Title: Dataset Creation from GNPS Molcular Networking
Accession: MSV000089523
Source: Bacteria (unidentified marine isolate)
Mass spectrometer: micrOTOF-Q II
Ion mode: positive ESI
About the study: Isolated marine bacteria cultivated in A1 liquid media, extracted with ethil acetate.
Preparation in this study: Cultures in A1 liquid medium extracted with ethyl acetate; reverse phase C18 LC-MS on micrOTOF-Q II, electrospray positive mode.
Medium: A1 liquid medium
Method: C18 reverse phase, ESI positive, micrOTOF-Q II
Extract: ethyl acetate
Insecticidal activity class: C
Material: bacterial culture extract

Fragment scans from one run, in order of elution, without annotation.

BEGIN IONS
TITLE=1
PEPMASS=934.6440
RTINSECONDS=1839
283.2688 100
291.2258 60
284.2577 58
550.3867 52
272.1791 39
283.7166 35
441.3357 32
356.0746 31
306.2461 29
425.1815 29
571.7376 28
857.5158 27
367.2387 26
523.2130 26
531.4376 26
527.8581 26
774.6240 26
133.0854 25
610.3344 25
275.2287 24
328.3454 23
312.3535 23
777.4670 23
419.1645 22
782.5402 22
247.1962 21
690.1830 21
451.2744 21
END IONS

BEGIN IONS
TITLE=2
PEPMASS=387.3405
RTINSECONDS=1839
263.2348 100
281.2502 60
385.3259 42
299.2569 37
109.1036 35
371.2113 28
95.0854 24
105.0617 21
264.2433 18
98.0716 17
119.0846 17
107.0764 17
111.0379 17
154.1624 17
351.2936 17
111.1221 16
349.1597 16
98.1136 16
345.0291 15
253.2483 14
127.1384 14
339.2452 14
97.0898 14
118.0614 14
133.0852 14
148.1212 14
275.2623 14
333.2796 14
END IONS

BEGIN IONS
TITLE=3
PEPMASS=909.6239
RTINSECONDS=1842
441.3120 100
313.3110 78
369.2835 78
687.5056 77
377.2140 75
626.3830 72
389.2799 70
833.4816 70
902.2573 70
342.2659 67
292.2276 65
364.7803 64
617.4589 63
515.2859 61
904.0338 60
333.1793 59
442.2441 59
452.0192 58
541.9005 58
551.3110 58
903.5221 58
289.2455 57
440.1373 57
529.3624 55
115.0792 54
133.1052 54
413.2098 54
651.4840 54
END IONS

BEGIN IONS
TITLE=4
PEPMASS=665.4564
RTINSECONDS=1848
665.4562 100
133.0852 63
265.1608 46
339.3247 40
353.2191 40
383.3507 35
283.2661 33
523.4664 28
309.1862 27
397.2428 20
335.1656 19
295.6820 18
117.0857 18
663.5752 18
109.1033 17
619.4822 16
371.2345 15
95.0842 15
311.2876 15
111.1124 14
271.1788 13
317.6945 13
340.3183 13
97.0984 12
274.1770 12
485.2914 12
300.2010 12
380.3376 12
END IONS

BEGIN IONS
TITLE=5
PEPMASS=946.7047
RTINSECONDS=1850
474.3069 100
591.6011 87
475.3114 40
389.2964 38
932.6703 36
362.1829 33
931.6853 31
477.3633 31
274.9901 29
755.2936 27
115.0734 25
363.1777 25
553.4169 25
389.0871 24
135.1231 24
789.4145 24
715.4938 23
353.1088 22
419.2303 22
483.3347 22
592.6284 22
798.5121 22
117.0864 22
453.0779 22
366.2575 21
597.4824 21
607.2195 21
109.1028 21
END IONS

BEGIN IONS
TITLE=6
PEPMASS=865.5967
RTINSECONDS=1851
133.0875 100
858.0818 50
421.2422 47
377.2097 45
313.3067 41
858.5822 33
357.3326 32
833.4772 28
309.1872 27
117.0936 25
358.3485 25
458.3143 25
388.2821 25
333.1928 24
859.0776 24
858.3122 23
393.2901 22
362.2097 22
131.0772 21
297.1638 21
604.8544 21
859.5289 21
482.3051 20
616.4450 19
276.1400 18
274.1775 18
427.2978 17
860.0671 17
END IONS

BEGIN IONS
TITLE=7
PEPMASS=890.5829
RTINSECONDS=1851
474.3142 100
133.0827 84
419.1520 78
303.1140 76
420.1685 76
569.4055 64
357.7857 59
884.7098 57
111.1137 56
467.2583 54
627.4531 54
283.7260 52
439.2835 52
419.3362 50
455.3305 49
493.3480 48
526.0984 48
309.2173 45
343.2676 45
373.2494 45
405.7464 45
844.4848 45
270.0357 44
288.2033 43
313.7444 43
351.2876 43
566.1871 43
611.2748 43
END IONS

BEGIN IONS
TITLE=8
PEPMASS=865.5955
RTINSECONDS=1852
133.0847 100
858.0759 36
313.2961 32
857.5659 31
858.5851 29
377.2130 27
117.0915 25
276.1488 21
357.3461 21
113.0543 21
364.2974 21
386.2937 21
115.0693 19
333.1882 19
421.2368 18
95.0465 17
363.7780 16
358.3398 15
789.4387 15
327.2090 14
355.2249 13
89.0585 12
317.6967 12
859.5502 12
315.3302 12
111.1132 11
459.2970 11
724.4360 11
END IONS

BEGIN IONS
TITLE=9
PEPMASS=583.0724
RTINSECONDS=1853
133.0862 100
313.3116 33
117.0898 30
357.3340 23
265.1653 23
309.1937 21
353.2154 20
371.2280 14
397.2446 13
327.2031 11
415.2517 10
441.2737 9
177.1141 9
283.1756 9
314.3147 9
503.3056 8
113.0590 8
111.1177 7
134.0861 7
89.0543 6
131.0697 6
547.3381 6
161.1205 5
548.6025 5
311.2121 5
342.2690 5
358.3406 5
398.2419 4
END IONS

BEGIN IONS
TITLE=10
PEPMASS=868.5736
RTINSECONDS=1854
321.7316 100
101.0591 69
730.5401 49
399.3289 49
410.2792 46
361.7186 45
328.7421 40
336.7675 40
572.9128 40
351.7688 39
454.8155 38
340.2101 37
345.2607 36
528.1214 36
840.7357 36
257.1577 35
306.7393 35
455.8213 35
486.3043 35
622.4698 35
255.7719 34
386.8029 34
395.2856 34
662.4337 34
416.7989 33
535.5361 33
605.8021 33
721.4453 33
END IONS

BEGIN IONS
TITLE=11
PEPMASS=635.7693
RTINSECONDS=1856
133.0851 100
265.1649 38
111.1171 36
117.0891 32
309.1945 28
383.3499 22
353.2207 21
109.1010 21
97.0965 21
339.3298 21
397.2420 20
327.2007 20
95.0842 20
295.6876 14
295.2969 13
283.1775 13
441.2695 12
371.2223 11
123.1151 10
317.7018 10
287.1762 10
415.2481 9
274.1761 9
256.1608 9
354.7878 9
340.3406 9
131.0661 8
113.0613 8
END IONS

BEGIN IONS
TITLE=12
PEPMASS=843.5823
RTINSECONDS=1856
133.0833 100
843.5772 78
835.5676 51
836.0675 44
117.0919 19
313.3118 19
837.5727 18
357.3375 15
314.3107 13
283.2642 12
115.0706 12
353.2169 12
837.0901 11
327.1979 10
397.2455 10
377.2154 10
265.1661 10
177.1090 9
364.2959 9
835.0500 8
838.0342 8
339.7111 7
309.2054 7
722.9401 7
723.4570 7
366.2579 7
296.2060 7
359.3404 7
END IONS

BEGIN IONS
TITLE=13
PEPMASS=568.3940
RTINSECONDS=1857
133.0847 100
566.6209 94
117.0887 37
313.3087 33
357.3331 27
353.2177 23
309.1926 16
265.1620 15
397.2453 15
371.2305 14
177.1128 13
131.0696 12
97.0970 11
134.0860 9
565.6060 9
269.2799 9
503.3115 8
547.3310 8
111.1137 8
109.0986 7
283.1812 7
415.2514 7
327.2098 7
295.6959 7
398.2380 7
354.2129 7
95.0862 7
311.2032 6
END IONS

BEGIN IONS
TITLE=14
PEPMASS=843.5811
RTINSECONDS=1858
843.5830 100
133.0854 87
836.0735 63
835.5640 40
836.5648 37
313.3111 30
357.3398 23
117.0928 21
134.0859 16
837.5568 15
309.1915 14
113.0585 13
358.3419 12
353.2085 11
341.7751 11
102.0660 11
837.0615 11
363.7951 10
265.1639 10
89.0606 10
342.2682 9
115.0756 9
408.3169 9
836.2894 9
131.0693 9
317.6966 9
314.3161 9
111.1114 8
END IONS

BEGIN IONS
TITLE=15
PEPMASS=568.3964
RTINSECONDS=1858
133.0853 100
566.6203 37
117.0897 22
313.3136 22
357.3346 18
353.2148 17
309.1919 15
371.2281 14
177.1134 13
265.1633 12
283.1738 9
547.3340 8
397.2473 8
111.1154 8
89.0551 7
113.0629 6
503.3064 6
327.1960 6
95.0778 5
131.0686 5
314.3150 5
351.1990 5
485.2926 5
441.2712 5
102.0642 5
377.2078 5
134.0899 4
415.2569 4
END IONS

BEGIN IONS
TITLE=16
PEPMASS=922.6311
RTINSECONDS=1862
133.0856 100
595.3262 60
545.3597 57
117.0819 52
393.2039 41
845.0751 36
283.1776 36
843.5889 35
848.5240 33
844.0969 31
884.8671 31
361.7277 29
466.3491 28
265.1635 27
287.1492 27
349.1937 27
363.2414 26
379.7678 26
639.3760 26
915.4752 25
606.4573 25
829.8069 25
907.9489 25
339.3418 24
399.3190 24
481.2574 24
285.1785 24
913.3027 24
END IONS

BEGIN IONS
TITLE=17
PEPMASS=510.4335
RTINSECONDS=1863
508.5791 100
301.2730 40
493.4114 7
302.2748 6
359.3141 6
END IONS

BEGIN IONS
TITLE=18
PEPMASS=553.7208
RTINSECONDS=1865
133.0856 100
117.0899 91
313.3132 60
357.3309 46
397.2399 45
309.1856 41
551.6207 39
327.1995 37
550.6274 34
371.2221 32
353.2141 30
547.3494 25
503.3114 24
177.1113 19
134.0854 18
377.2153 18
415.2527 18
97.0991 17
421.2393 17
269.2851 16
551.3890 16
314.3038 15
355.2427 13
254.1353 13
458.2935 13
485.2839 13
315.2834 13
289.1646 13
END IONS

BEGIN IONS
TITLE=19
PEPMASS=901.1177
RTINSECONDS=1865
821.5692 100
822.0682 62
822.5726 46
133.0894 34
551.3085 30
895.0892 25
109.1063 25
894.5820 22
393.1960 20
644.4547 20
813.5701 20
391.1841 20
823.5735 19
117.0854 19
461.3055 19
894.0968 17
824.0456 17
825.0247 17
320.1797 16
340.3208 16
365.7692 16
357.2572 15
437.2274 15
481.2842 15
833.4504 15
89.0552 15
111.1163 15
383.7234 15
END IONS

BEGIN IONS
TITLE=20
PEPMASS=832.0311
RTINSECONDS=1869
311.2921 100
133.0876 85
284.1449 77
832.0287 69
352.7508 43
815.5905 43
337.2310 40
551.4401 36
358.3319 32
504.2472 31
441.1241 31
374.2419 29
293.7007 28
663.4438 28
374.8480 27
381.2769 27
291.2223 26
265.1672 26
561.3057 26
620.3810 25
312.2954 25
780.5875 25
374.7432 24
451.2431 24
356.0760 24
437.2063 24
439.0304 23
640.2695 23
END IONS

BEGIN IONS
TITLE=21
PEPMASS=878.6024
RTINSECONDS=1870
133.0847 100
800.0391 74
799.5418 69
872.6030 61
871.1021 42
393.2099 42
339.3186 41
349.1785 41
800.5397 36
872.1029 33
305.1378 31
871.5855 31
745.4254 28
375.1936 25
873.5801 23
287.1411 21
559.4486 20
300.7668 20
113.0575 19
353.2057 19
383.3579 19
414.2810 19
437.2679 19
701.3881 19
459.4694 18
834.4553 18
746.9343 18
392.7522 17
END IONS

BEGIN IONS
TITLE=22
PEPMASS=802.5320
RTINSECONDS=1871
802.5345 100
133.0848 19
377.2100 13
794.0423 10
794.5384 8
344.2503 8
378.2156 8
292.7191 7
421.2441 7
419.2295 7
333.1926 7
795.0535 7
357.3271 6
358.7641 6
618.4506 6
314.7315 6
789.5586 6
336.7414 6
320.6818 5
375.1889 5
276.1527 5
393.2094 5
471.3379 5
465.2650 5
681.8948 5
596.3250 5
745.4099 5
539.3833 5
END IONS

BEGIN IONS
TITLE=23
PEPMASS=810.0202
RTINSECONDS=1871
810.0269 100
795.5587 56
117.0870 42
133.0830 42
291.2149 36
407.3008 35
357.3313 33
270.7123 31
802.0030 31
465.3522 28
802.5181 27
796.5817 24
284.1354 20
299.7176 19
415.8019 18
523.3840 17
801.5004 17
262.1660 16
349.2604 15
803.0078 14
328.1669 14
353.2330 14
109.1003 14
115.0765 13
306.6730 13
717.3794 13
389.2583 12
674.5016 12
END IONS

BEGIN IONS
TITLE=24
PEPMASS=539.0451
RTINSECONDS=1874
133.0855 100
536.6022 82
313.3040 58
309.1817 53
117.0888 53
357.3357 51
327.2032 41
397.2425 29
353.2163 29
503.3180 28
283.1747 21
459.2890 20
113.0591 18
421.2394 17
177.1130 16
415.2519 16
131.0657 16
265.1728 15
393.2060 14
522.3759 14
458.3118 14
525.2830 14
455.3301 13
399.2732 13
333.1830 13
311.2018 12
441.2704 12
442.2594 12
END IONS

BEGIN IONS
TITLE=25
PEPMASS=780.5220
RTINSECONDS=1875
780.5229 100
309.2763 29
133.0874 15
772.0077 12
333.1842 10
377.2108 8
772.5156 8
276.1515 7
767.5424 6
117.0894 6
771.4963 6
298.1706 5
773.0052 5
357.3326 5
507.2633 4
254.1416 4
322.2401 4
421.2508 4
344.2619 4
344.7542 4
314.3195 4
358.3401 4
300.2276 4
313.3178 3
314.7312 3
331.1678 3
435.2057 3
419.2324 3
END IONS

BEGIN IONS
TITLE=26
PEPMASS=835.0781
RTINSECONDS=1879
835.0780 100
133.0884 36
826.5537 27
95.0805 24
827.5671 24
756.0214 22
437.2273 21
827.0473 18
339.3327 18
109.0961 17
117.0873 15
829.0529 14
383.3515 13
393.1956 13
438.2236 13
472.8165 12
755.5221 12
283.1703 11
309.2037 11
349.1921 10
550.4653 10
340.3156 10
377.2829 10
529.3354 10
353.2217 9
396.0827 9
406.8136 9
828.5764 9
END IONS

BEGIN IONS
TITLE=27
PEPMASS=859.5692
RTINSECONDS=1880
346.2689 100
279.0691 96
96.0805 93
133.1067 93
95.0821 86
103.0360 81
780.0072 81
271.7002 79
781.5767 77
454.8017 75
482.1312 75
782.4855 75
131.1435 72
185.0694 70
781.0314 70
786.4514 67
299.3042 65
310.1994 65
349.1683 65
376.1149 65
384.3383 65
775.5458 65
793.5311 65
115.0690 63
155.1033 63
527.3073 63
393.2090 61
846.6624 61
END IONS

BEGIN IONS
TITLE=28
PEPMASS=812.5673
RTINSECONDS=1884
812.5742 100
133.0853 63
804.5491 49
805.0554 34
339.3208 21
117.0926 21
796.5974 16
109.0985 16
383.3467 14
804.0568 13
376.7963 12
353.2323 12
111.1108 11
733.5143 9
309.1956 9
317.6992 8
807.0280 8
97.0962 7
95.0812 7
295.6944 7
795.5610 7
377.3024 7
354.7816 6
123.1146 6
340.3318 6
265.1651 5
252.1661 5
397.2589 5
END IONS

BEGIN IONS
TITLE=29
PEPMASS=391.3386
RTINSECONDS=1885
283.2625 100
284.2622 72
110.0667 23
286.0856 20
108.0390 19
109.0629 18
314.2737 18
389.3383 18
107.0727 16
389.2337 15
147.1279 14
375.3445 14
359.3154 12
297.2073 12
330.1768 12
190.8095 11
294.8374 11
136.0958 11
278.7266 10
345.2912 9
348.0801 9
275.2435 8
376.9998 7
373.9340 6
95.0767 6
313.9911 5
371.9420 5
193.1146 5
END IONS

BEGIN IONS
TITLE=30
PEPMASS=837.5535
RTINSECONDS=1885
133.0860 100
393.2204 62
437.2392 62
830.0366 60
312.7498 53
350.1941 51
701.3900 51
580.9418 49
834.4751 49
409.1524 46
505.2563 46
332.1825 45
105.0618 45
308.8410 45
549.3248 44
389.2484 42
89.0559 41
285.0147 41
306.7372 41
339.2763 40
383.3375 40
486.3327 40
723.8135 40
808.5731 39
326.2736 39
377.2266 39
458.3208 39
574.3918 39
END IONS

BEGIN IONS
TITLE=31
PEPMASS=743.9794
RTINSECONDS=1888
743.9803 100
313.3059 15
735.9644 14
735.4712 14
262.1294 14
133.0870 12
352.2400 9
741.5378 8
357.3356 7
397.2361 7
374.2427 7
306.1594 7
736.4733 6
309.2007 6
623.8555 6
353.2162 6
117.0918 6
740.5325 5
284.1475 5
623.3528 5
330.2253 4
374.7593 4
309.2698 4
89.0558 4
265.1649 3
327.1885 3
727.5317 3
310.2775 3
END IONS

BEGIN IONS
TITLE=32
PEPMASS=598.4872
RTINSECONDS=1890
598.4878 100
411.3638 16
301.2710 12
412.3614 7
302.2766 2
257.2489 2
491.3943 2
451.3589 2
117.0936 2
323.2144 2
265.1670 1
581.4503 1
413.3748 1
582.4673 1
492.4001 1
345.3008 1
95.0830 1
89.0490 1
111.1211 1
324.2050 1
133.0959 1
371.2330 1
283.1853 1
END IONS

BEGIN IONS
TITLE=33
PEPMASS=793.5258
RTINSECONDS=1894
793.5298 100
349.1887 17
133.0849 14
785.0159 12
785.5220 12
109.0983 9
283.1674 9
393.2125 9
287.1368 9
784.5247 8
118.0911 8
463.2412 8
375.1996 8
333.1793 7
437.2298 7
786.5102 7
255.1409 7
254.1394 7
771.4265 6
305.1555 6
786.0265 6
789.4542 6
335.7380 6
350.1952 6
655.3443 6
701.4042 6
746.4281 6
371.2128 5
END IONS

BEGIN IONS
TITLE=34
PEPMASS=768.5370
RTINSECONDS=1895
768.5412 100
133.0848 36
760.0205 27
760.5231 25
761.0239 14
117.0907 9
339.3283 8
383.3520 7
111.1154 7
109.0998 6
95.0802 5
376.7938 5
354.7844 4
295.6926 4
97.0982 4
309.1905 3
398.8074 3
353.2177 3
177.1149 3
635.3920 3
113.0592 3
634.8895 3
761.5264 3
265.1660 3
384.3542 3
317.7031 3
762.5018 3
751.5507 3
END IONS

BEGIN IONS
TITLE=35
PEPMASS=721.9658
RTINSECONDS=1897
707.5211 100
721.9724 79
719.5368 44
708.5156 30
713.4577 26
713.9606 22
718.5555 19
702.5233 17
311.1883 15
133.0804 15
357.3355 15
397.2422 14
425.3334 14
713.6560 14
601.3344 14
262.1440 14
299.7331 13
452.3429 13
121.0696 12
291.2157 12
109.1123 12
284.1448 11
459.2775 11
396.3473 10
117.0853 10
313.3201 10
381.3557 10
125.0174 10
END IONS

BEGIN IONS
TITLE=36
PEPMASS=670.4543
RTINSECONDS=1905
133.0854 100
667.9764 29
117.0901 26
659.4637 23
313.3095 20
177.1149 16
357.3344 14
668.4775 12
134.0887 12
667.4772 11
658.9641 9
670.4606 9
131.0691 8
659.9629 8
547.3402 8
314.3151 7
89.0561 7
265.1670 7
353.2193 6
102.0652 6
341.7735 6
358.3405 6
660.4611 6
309.1911 6
397.2447 6
342.2785 5
111.1135 5
377.2119 4
END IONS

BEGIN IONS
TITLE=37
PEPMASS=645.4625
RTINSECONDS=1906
133.0859 100
313.3087 43
117.0898 32
357.3351 28
636.9509 25
637.4490 24
645.4633 21
309.1914 17
265.1659 16
341.7748 14
314.3147 14
353.2164 14
397.2443 12
358.3362 11
524.8218 11
177.1146 9
637.9589 9
295.6903 9
113.0591 8
283.1765 7
97.0984 7
134.0901 7
269.2790 7
516.3156 7
485.2973 7
89.0549 7
342.2778 7
635.3903 7
END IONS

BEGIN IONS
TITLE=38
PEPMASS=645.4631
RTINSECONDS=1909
133.0858 100
313.3088 26
117.0895 24
357.3373 19
636.9517 18
645.4619 16
637.4492 14
177.1138 12
309.1930 10
265.1634 10
353.2175 10
524.8239 8
102.0659 8
397.2430 7
341.7765 7
134.0894 7
111.1153 7
637.9510 7
89.0560 7
314.3156 6
131.0697 6
97.0966 6
295.6894 5
441.2696 5
525.3250 4
516.3112 4
358.3368 4
363.7896 4
END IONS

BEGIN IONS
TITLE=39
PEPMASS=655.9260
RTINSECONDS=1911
313.3082 100
357.3315 84
353.2207 82
309.2707 68
133.0907 55
262.1324 55
397.2443 53
655.9224 48
284.1412 48
314.3106 41
647.4235 35
629.3062 32
352.2686 31
117.0957 29
310.3039 28
375.2577 26
115.0733 23
321.1221 22
641.4888 20
590.3929 20
391.1748 20
438.2040 19
349.2420 19
526.4050 19
330.2238 19
330.7179 19
END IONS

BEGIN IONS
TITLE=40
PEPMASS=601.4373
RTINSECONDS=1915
133.0835 100
313.3082 75
357.3379 64
353.2186 50
117.0899 37
265.1677 31
309.1948 30
358.3412 26
441.2704 21
397.2384 20
591.3609 19
314.3177 17
327.2048 16
547.3218 15
415.2506 14
354.2194 13
503.3178 13
283.1848 13
472.7886 13
111.1182 13
131.0702 12
371.2173 11
529.3310 11
274.1806 11
311.2388 11
459.2744 11
593.4199 10
END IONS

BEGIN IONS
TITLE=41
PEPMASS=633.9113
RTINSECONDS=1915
117.0903 100
291.2165 93
407.2950 75
133.0795 67
349.2632 57
313.3062 49
353.2190 46
397.2411 43
262.1241 42
619.4656 36
284.1342 30
374.2531 29
633.9095 29
309.1880 23
541.2654 21
465.3462 21
629.3085 19
523.3726 19
631.4383 19
352.7444 18
625.4015 18
441.2770 17
371.2215 16
111.1191 16
291.7219 16
614.4496 16
283.1747 15
END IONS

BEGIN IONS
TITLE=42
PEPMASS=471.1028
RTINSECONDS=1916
471.1033 100
116.0504 12
286.0338 7
469.3529 3
452.3729 3
469.5392 3
413.3256 2
339.3189 2
270.0184 2
384.3588 2
172.1140 2
284.1982 2
118.0558 2
102.0818 2
269.0995 2
365.2395 2
419.3482 2
289.0417 2
105.0644 2
309.0500 2
393.3270 2
288.0254 2
295.0329 2
437.2494 2
439.2565 2
268.1105 2
318.0202 2
454.3215 2
END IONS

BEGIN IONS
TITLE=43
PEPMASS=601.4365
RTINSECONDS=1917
133.0849 100
313.3105 41
357.3346 31
117.0893 26
265.1652 21
353.2158 18
309.1934 17
397.2431 13
177.1147 11
89.0550 11
591.3626 10
314.3125 10
358.3391 9
472.2918 9
327.2003 8
111.1159 8
480.7977 7
97.0974 7
592.9286 7
485.3028 7
441.2654 7
419.3667 6
269.2835 6
134.0897 6
593.4307 6
283.1736 6
463.4005 6
131.0688 5
END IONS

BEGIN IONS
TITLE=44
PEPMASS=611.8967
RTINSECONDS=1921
310.2802 100
353.2219 69
133.0846 65
585.2870 48
309.1739 37
313.3071 35
283.1684 34
545.3733 33
262.1258 32
284.1317 31
577.4709 30
397.2380 29
479.4039 29
501.3607 27
315.2877 26
507.4101 26
603.3953 25
415.2582 25
297.2435 24
298.1608 24
412.3617 24
603.8705 24
269.2683 23
309.2791 23
441.3204 23
451.2011 23
314.3158 21
371.0936 21
END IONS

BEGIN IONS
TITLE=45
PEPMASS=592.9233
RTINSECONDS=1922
133.0851 100
575.4425 55
547.3358 49
262.1264 47
109.0985 45
463.3915 44
375.1830 43
117.0893 40
327.2097 39
297.2865 39
277.7083 35
313.2927 35
406.3573 33
265.1649 32
563.3679 31
273.1867 30
591.3020 30
105.0714 30
276.1427 30
495.3217 30
287.1767 29
251.1729 29
313.7140 29
279.1942 28
307.1855 28
590.4019 28
97.0921 27
131.0629 27
END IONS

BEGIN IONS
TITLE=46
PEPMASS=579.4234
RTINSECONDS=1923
133.0859 100
313.3106 39
265.1662 27
357.3353 26
309.1910 23
117.0924 21
353.2165 20
177.1134 14
397.2473 12
89.0553 11
450.2736 11
441.2686 9
503.3049 9
131.0706 8
547.3364 8
314.3131 8
459.2832 7
134.0892 7
327.2005 7
570.9139 7
111.1199 6
97.0963 6
564.3618 6
371.2261 6
269.2783 6
358.3392 6
419.3687 5
283.1749 5
END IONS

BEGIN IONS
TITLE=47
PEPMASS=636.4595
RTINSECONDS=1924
133.0850 100
117.0894 45
97.0980 30
383.3493 24
111.1160 24
339.3281 23
627.9444 18
353.2191 18
309.1921 17
109.0978 16
265.1628 16
397.2422 16
628.4477 15
95.0807 14
177.1124 12
291.2179 12
283.1771 12
125.1295 11
131.0709 10
502.8157 9
494.3007 9
327.2032 9
371.2286 9
503.3123 8
415.2542 8
441.2814 8
295.2995 8
591.3621 7
END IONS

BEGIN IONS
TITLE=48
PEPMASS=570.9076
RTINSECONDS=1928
371.2462 100
353.2126 63
397.2332 60
415.2463 48
133.0863 47
568.4708 37
372.2238 35
305.2458 33
327.2614 29
313.3027 26
332.3382 26
328.1866 25
541.2527 24
243.2303 23
117.0810 23
262.1413 23
511.3416 23
272.2659 22
451.2351 22
384.1068 22
543.8463 22
567.1622 21
312.2088 21
568.0857 21
301.2685 20
553.4257 20
409.2895 19
END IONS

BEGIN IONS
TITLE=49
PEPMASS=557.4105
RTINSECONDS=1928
133.0853 100
313.3101 29
117.0907 22
357.3368 20
309.1935 17
353.2186 16
547.3336 15
265.1649 14
428.2583 11
89.0553 11
397.2436 11
111.1140 10
503.3054 9
177.1165 9
283.1765 8
441.2767 8
131.0698 8
314.3139 7
269.2811 7
134.0889 7
97.0969 6
358.3388 6
415.2526 6
327.2057 6
371.2336 5
459.2844 5
485.3010 5
419.3716 4
END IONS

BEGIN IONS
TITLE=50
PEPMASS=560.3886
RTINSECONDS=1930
133.0848 100
117.0905 18
313.3091 16
357.3354 11
309.1915 11
177.1115 10
353.2139 9
89.0556 9
134.0910 8
111.1170 7
265.1681 7
547.3342 6
283.1768 6
397.2392 5
377.2100 5
503.3049 5
314.3138 5
333.1939 5
97.0992 5
131.0724 5
428.2591 4
END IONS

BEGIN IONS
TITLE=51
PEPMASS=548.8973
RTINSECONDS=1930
298.3474 100
299.3533 17
296.3304 12
297.3432 4
END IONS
